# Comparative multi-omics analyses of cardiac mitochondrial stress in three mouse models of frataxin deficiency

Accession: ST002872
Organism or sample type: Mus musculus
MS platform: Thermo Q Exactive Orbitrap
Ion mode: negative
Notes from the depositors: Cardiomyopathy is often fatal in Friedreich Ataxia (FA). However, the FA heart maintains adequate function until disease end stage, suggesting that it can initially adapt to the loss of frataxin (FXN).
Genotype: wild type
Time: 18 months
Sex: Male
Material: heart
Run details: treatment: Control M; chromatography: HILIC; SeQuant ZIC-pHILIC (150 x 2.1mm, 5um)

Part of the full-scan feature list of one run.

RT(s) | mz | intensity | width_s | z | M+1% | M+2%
600 | 209.030 | 1.6e5 | 34 | - | - | -
601 | 107.996 | 1.8e5 | 23 | - | - | -
602 | 135.030 | 2.4e6 | 5 | - | - | -
602 | 359.150 | 2.2e5 | 16 | 1 | 15 | -
603 | 126.031 | 8.3e5 | 11 | - | - | -
603 | 88.043 | 2.3e5 | 11 | - | - | -
605 | 228.081 | 7.9e5 | 17 | 1 | 11 | -
605 | 298.114 | 5.8e5 | 13 | - | - | -
606 | 118.051 | 9.0e6 | 13 | 1 | 4 | 1
606 | 116.072 | 3.9e5 | 456 | - | - | -
606 | 169.007 | 1.7e5 | 17 | - | - | -
607 | 112.051 | 2.3e7 | 36 | 1 | 5 | -
607 | 143.035 | 3.0e5 | 585 | 1 | 9 | -
607 | 74.025 | 2.8e5 | 22 | - | - | -
607 | 113.048 | 2.8e5 | 25 | - | - | -
607 | 367.105 | 2.0e5 | 11 | 1 | 14 | -
607 | 209.066 | 1.9e5 | 13 | - | - | -
608 | 154.062 | 1.1e7 | 14 | 1 | 7 | 1
608 | 125.018 | 1.4e6 | 14 | - | - | -
608 | 334.125 | 3.5e5 | 13 | 1 | 15 | -
610 | 110.036 | 4.8e5 | 31 | 1 | 5 | 19
610 | 113.024 | 2.4e5 | 46 | - | - | -
612 | 126.031 | 1.0e6 | 36 | - | - | -
612 | 99.009 | 2.4e5 | 42 | - | - | -
612 | 112.055 | 1.7e5 | 27 | - | - | -
612 | 100.004 | 1.6e5 | 451 | - | - | -
613 | 88.004 | 1.1e6 | 146 | - | - | -
613 | 129.019 | 9.5e5 | 18 | - | - | -
613 | 75.009 | 7.8e5 | 15 | 1 | 3 | -
613 | 215.033 | 7.3e5 | 12 | 1 | 6 | 32
613 | 101.024 | 5.5e5 | 24 | 1 | 6 | -
613 | 287.052 | 3.3e5 | 12 | - | - | -
613 | 135.971 | 3.2e5 | 92 | - | - | -
613 | 111.020 | 2.9e5 | 118 | 1 | 10 | -
613 | 242.052 | 2.0e5 | 12 | - | - | -
614 | 245.043 | 6.0e6 | 10 | 1 | 7 | 1
614 | 155.001 | 2.7e5 | 28 | - | - | -
614 | 288.076 | 1.9e5 | 7 | - | - | -
616 | 141.017 | 1.5e6 | 19 | - | - | -
616 | 191.056 | 1.8e5 | 11 | - | - | -
618 | 108.012 | 1.8e6 | 13 | 1 | 2 | -
618 | 167.021 | 1.5e6 | 11 | 1 | 6 | 2
618 | 271.004 | 6.6e5 | 26 | - | - | -
618 | 165.040 | 5.9e5 | 16 | 1 | 5 | -
618 | 163.025 | 3.2e5 | 23 | 1 | 7 | -
619 | 135.030 | 5.6e6 | 25 | 1 | 4 | -
619 | 292.035 | 8.8e5 | 8 | 1 | 9 | 4
619 | 79.957 | 1.9e5 | 4 | - | - | -
620 | 279.053 | 2.3e5 | 5 | - | - | -
622 | 124.042 | 2.0e5 | 6 | - | - | -
623 | 123.970 | 5.7e5 | 6 | - | - | -
623 | 206.010 | 1.9e5 | 26 | - | - | -
624 | 126.011 | 2.2e6 | 8 | - | - | -
625 | 103.040 | 4.9e5 | 15 | - | - | -
625 | 123.996 | 2.2e5 | 19 | - | - | -
626 | 123.994 | 2.2e5 | 5 | - | - | -
628 | 88.040 | 1.3e6 | 13 | - | - | -
628 | 124.016 | 4.4e5 | 14 | - | - | -
628 | 249.032 | 2.5e5 | 15 | - | - | -
629 | 499.051 | 7.3e6 | 13 | 1 | 12 | 18
629 | 125.006 | 3.0e6 | 16 | 1 | 4 | 16
629 | 749.079 | 1.7e6 | 14 | - | - | -
629 | 999.107 | 5.6e5 | 14 | - | - | -
629 | 122.025 | 3.1e5 | 166 | - | - | -
630 | 124.007 | 4.1e8 | 16 | 1 | 0 | 5
630 | 249.022 | 4.9e7 | 15 | 1 | 4 | 9
630 | 125.010 | 9.3e6 | 16 | 1 | 1 | 5
630 | 125.004 | 1.5e6 | 16 | 1 | 9 | 32
630 | 874.093 | 1.5e6 | 13 | 1 | 34 | 34
630 | 751.075 | 4.9e5 | 13 | 1 | 26 | 16
630 | 106.981 | 2.3e5 | 14 | - | - | -
630 | 874.594 | 2.0e5 | 11 | - | - | -
631 | 624.065 | 2.5e6 | 13 | 1 | 16 | 23
631 | 79.957 | 2.2e6 | 15 | - | - | -
631 | 75.009 | 7.9e5 | 9 | - | - | -
631 | 374.036 | 5.5e5 | 14 | - | - | -
631 | 250.020 | 4.3e5 | 15 | - | - | -
631 | 811.586 | 2.3e5 | 13 | 2 | 62 | -
631 | 875.592 | 2.0e5 | 12 | - | - | -
631 | 145.108 | 1.8e5 | 14 | - | - | -
631 | 937.101 | 1.7e5 | 11 | 2 | 106 | -
632 | 124.013 | 1.2e6 | 15 | - | - | -
632 | 750.081 | 3.7e5 | 14 | - | - | -
632 | 249.008 | 3.5e5 | 15 | - | - | -
632 | 936.600 | 3.3e5 | 12 | - | - | -
632 | 291.131 | 2.4e5 | 13 | - | - | -
632 | 112.053 | 1.8e5 | 11 | - | - | -
632 | 812.585 | 1.7e5 | 14 | - | - | -
633 | 124.011 | 2.7e6 | 14 | 1 | 13 | 95
633 | 270.076 | 1.0e6 | 14 | 1 | 10 | -
633 | 146.059 | 6.0e5 | 14 | - | - | -
633 | 125.035 | 2.5e5 | 19 | - | - | -
635 | 145.062 | 7.2e7 | 15 | 1 | 0 | 1
635 | 146.065 | 4.0e6 | 15 | 1 | 13 | -
635 | 127.051 | 2.5e6 | 11 | 1 | 5 | -
635 | 123.970 | 7.4e5 | 11 | - | - | -
635 | 403.555 | 2.7e5 | 18 | - | - | -
636 | 124.022 | 2.0e5 | 18 | - | - | -
637 | 127.051 | 2.2e6 | 8 | - | - | -
637 | 129.019 | 7.0e5 | 20 | - | - | -
